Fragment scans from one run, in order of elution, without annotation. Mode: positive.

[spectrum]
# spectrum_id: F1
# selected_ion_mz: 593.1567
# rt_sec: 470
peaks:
* 355.0602 -> 100
* 284.9965 -> 86
* 299.0492 -> 51
* 239.0782 -> 46
* 356.0613 -> 37
* 266.9845 -> 35
* 149.0197 -> 24
* 221.0659 -> 24
* 357.0588 -> 22
* 167.0323 -> 22
* 281.0376 -> 21
* 285.9969 -> 20
* 73.0105 -> 19
* 418.9878 -> 17
* 400.9771 -> 14
* 300.0500 -> 13
* 286.9944 -> 12
* 344.9661 -> 11
* 147.0403 -> 11
* 240.0796 -> 11
* 303.0077 -> 8
* 301.0471 -> 8

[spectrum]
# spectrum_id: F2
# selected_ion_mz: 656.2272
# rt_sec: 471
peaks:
* 355.0609 -> 100
* 356.0599 -> 44
* 223.0459 -> 36
* 284.9959 -> 33
* 567.2847 -> 33
* 653.3212 -> 28
* 371.0926 -> 24
* 566.2819 -> 24
* 299.0485 -> 23
* 536.4033 -> 22
* 357.0566 -> 21
* 359.0190 -> 20
* 653.4716 -> 14
* 142.9121 -> 14
* 225.0265 -> 12
* 467.0981 -> 11
* 372.0915 -> 11
* 541.1155 -> 11
* 568.2844 -> 11
* 429.0790 -> 10
* 654.3242 -> 10
* 149.0210 -> 10

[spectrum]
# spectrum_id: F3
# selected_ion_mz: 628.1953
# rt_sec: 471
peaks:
* 355.0603 -> 100
* 223.0455 -> 48
* 299.0493 -> 45
* 356.0609 -> 37
* 284.9961 -> 36
* 225.0249 -> 23
* 359.0193 -> 22
* 357.0587 -> 19
* 371.0918 -> 17
* 281.0373 -> 14
* 300.0496 -> 12
* 266.9839 -> 12
* 224.0464 -> 10
* 285.9970 -> 10
* 429.0817 -> 8
* 341.0075 -> 8
* 360.0192 -> 7
* 149.0201 -> 7
* 73.0104 -> 7
* 372.0932 -> 6
* 167.0323 -> 6
* 301.0477 -> 6

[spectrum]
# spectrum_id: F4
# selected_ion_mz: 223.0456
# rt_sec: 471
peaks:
* 208.9926 -> 100
* 207.0127 -> 79
* 190.9800 -> 66
* 209.9939 -> 15
* 210.9903 -> 10
* 208.0138 -> 10
* 191.9814 -> 9
* 169.0113 -> 8
* 192.9764 -> 7
* 150.9992 -> 5
* 73.0106 -> 5
* 196.9534 -> 4
* 189.0003 -> 3
* 194.9761 -> 3
* 162.9454 -> 3
* 214.9688 -> 3
* 132.9846 -> 2
* 164.9628 -> 2

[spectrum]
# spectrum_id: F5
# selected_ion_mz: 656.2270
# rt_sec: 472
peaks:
* 355.0613 -> 100
* 356.0619 -> 48
* 284.9994 -> 39
* 299.0502 -> 29
* 371.0918 -> 28
* 223.0469 -> 26
* 357.0567 -> 25
* 359.0195 -> 21
* 536.4031 -> 17
* 142.9124 -> 17
* 653.4266 -> 16
* 541.1156 -> 14
* 281.0354 -> 12
* 567.2867 -> 11
* 467.0966 -> 11
* 297.0681 -> 11
* 225.0266 -> 11
* 579.2549 -> 11
* 149.0201 -> 11
* 372.0929 -> 11
* 429.0797 -> 11
* 537.4086 -> 10

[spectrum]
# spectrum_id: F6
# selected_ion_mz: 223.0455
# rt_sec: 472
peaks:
* 208.9926 -> 100
* 207.0128 -> 94
* 190.9801 -> 88
* 209.9928 -> 14
* 208.0128 -> 12
* 191.9804 -> 12
* 210.9887 -> 10
* 169.0114 -> 9
* 196.9562 -> 8
* 192.9775 -> 7
* 73.0109 -> 7
* 189.0006 -> 5
* 151.0007 -> 5
* 162.9471 -> 4
* 178.9398 -> 4
* 132.9858 -> 4
* 91.0240 -> 3
* 214.9670 -> 3
* 194.9748 -> 3
* 118.9694 -> 2
* 149.0211 -> 2
* 198.9571 -> 2

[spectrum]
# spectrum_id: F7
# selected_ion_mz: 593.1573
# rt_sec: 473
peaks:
* 355.0605 -> 100
* 284.9969 -> 79
* 299.0499 -> 51
* 575.3002 -> 50
* 239.0784 -> 44
* 356.0603 -> 34
* 266.9836 -> 29
* 149.0193 -> 23
* 221.0665 -> 22
* 418.9890 -> 21
* 533.2510 -> 20
* 285.9967 -> 18
* 167.0323 -> 17
* 281.0357 -> 17
* 576.3019 -> 16
* 73.0111 -> 16
* 357.0574 -> 15
* 300.0495 -> 15
* 240.0772 -> 11
* 286.9950 -> 10
* 400.9753 -> 9
* 147.0394 -> 9

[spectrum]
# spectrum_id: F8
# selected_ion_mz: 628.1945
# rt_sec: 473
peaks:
* 355.0602 -> 100
* 299.0492 -> 54
* 223.0456 -> 53
* 284.9962 -> 41
* 356.0605 -> 37
* 225.0253 -> 27
* 359.0193 -> 24
* 357.0583 -> 20
* 371.0926 -> 20
* 281.0374 -> 16
* 266.9843 -> 14
* 224.0452 -> 13
* 300.0499 -> 11
* 360.0180 -> 10
* 429.0825 -> 10
* 285.9965 -> 9
* 73.0106 -> 9
* 341.0089 -> 8
* 372.0931 -> 7
* 167.0320 -> 6
* 149.0193 -> 6
* 297.0695 -> 6

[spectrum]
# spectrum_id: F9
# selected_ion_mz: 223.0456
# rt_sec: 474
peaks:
* 208.9926 -> 100
* 207.0123 -> 78
* 190.9801 -> 73
* 209.9918 -> 12
* 210.9885 -> 11
* 208.0131 -> 10
* 150.9992 -> 9
* 191.9802 -> 7
* 196.9552 -> 6
* 194.9749 -> 5
* 188.9992 -> 5
* 169.0108 -> 5
* 192.9806 -> 5
* 74.9910 -> 4
* 180.9596 -> 4
* 214.9639 -> 3
* 73.0100 -> 3
* 162.9449 -> 3
* 149.0186 -> 3
* 212.9890 -> 3
* 132.9836 -> 3
* 177.9332 -> 2

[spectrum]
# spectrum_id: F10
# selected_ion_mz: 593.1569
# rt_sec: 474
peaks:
* 355.0605 -> 100
* 284.9960 -> 91
* 575.3004 -> 57
* 239.0779 -> 56
* 299.0484 -> 47
* 356.0634 -> 36
* 167.0321 -> 30
* 221.0654 -> 29
* 266.9850 -> 29
* 576.3043 -> 27
* 533.2531 -> 24
* 149.0195 -> 21
* 73.0109 -> 21
* 285.9994 -> 20
* 400.9801 -> 19
* 357.0563 -> 17
* 344.9657 -> 16
* 567.2971 -> 15
* 418.9858 -> 15
* 281.0373 -> 13
* 300.0496 -> 13
* 535.2694 -> 12

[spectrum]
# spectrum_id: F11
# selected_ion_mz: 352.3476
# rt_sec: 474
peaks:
* 352.3481 -> 100
* 170.1311 -> 20
* 184.1472 -> 20
* 88.0782 -> 18
* 284.9944 -> 18
* 156.1136 -> 12
* 198.1664 -> 10
* 212.1822 -> 10
* 240.2161 -> 9
* 226.2003 -> 8
* 247.2269 -> 8
* 97.0687 -> 8
* 282.2661 -> 8
* 266.9851 -> 7
* 71.0497 -> 7
* 111.0862 -> 7
* 268.9633 -> 7
* 296.2814 -> 6
* 142.0963 -> 6
* 86.0265 -> 6
* 91.0227 -> 5
* 114.0603 -> 5

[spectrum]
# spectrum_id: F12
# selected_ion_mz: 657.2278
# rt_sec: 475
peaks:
* 636.3156 -> 100
* 654.3105 -> 83
* 580.2609 -> 80
* 576.2947 -> 77
* 355.0580 -> 36
* 655.3072 -> 28
* 575.2904 -> 27
* 622.2708 -> 27
* 635.3124 -> 25
* 595.2892 -> 25
* 536.2777 -> 22
* 579.2604 -> 19
* 637.3164 -> 19
* 581.2672 -> 18
* 594.2775 -> 17
* 567.2838 -> 15
* 534.2389 -> 14
* 533.2455 -> 14
* 581.1956 -> 13
* 655.4850 -> 12
* 356.0580 -> 12
* 562.2455 -> 12

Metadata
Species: Rivulariaceae (cyanobacteria)
Acquired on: maXis
Sample: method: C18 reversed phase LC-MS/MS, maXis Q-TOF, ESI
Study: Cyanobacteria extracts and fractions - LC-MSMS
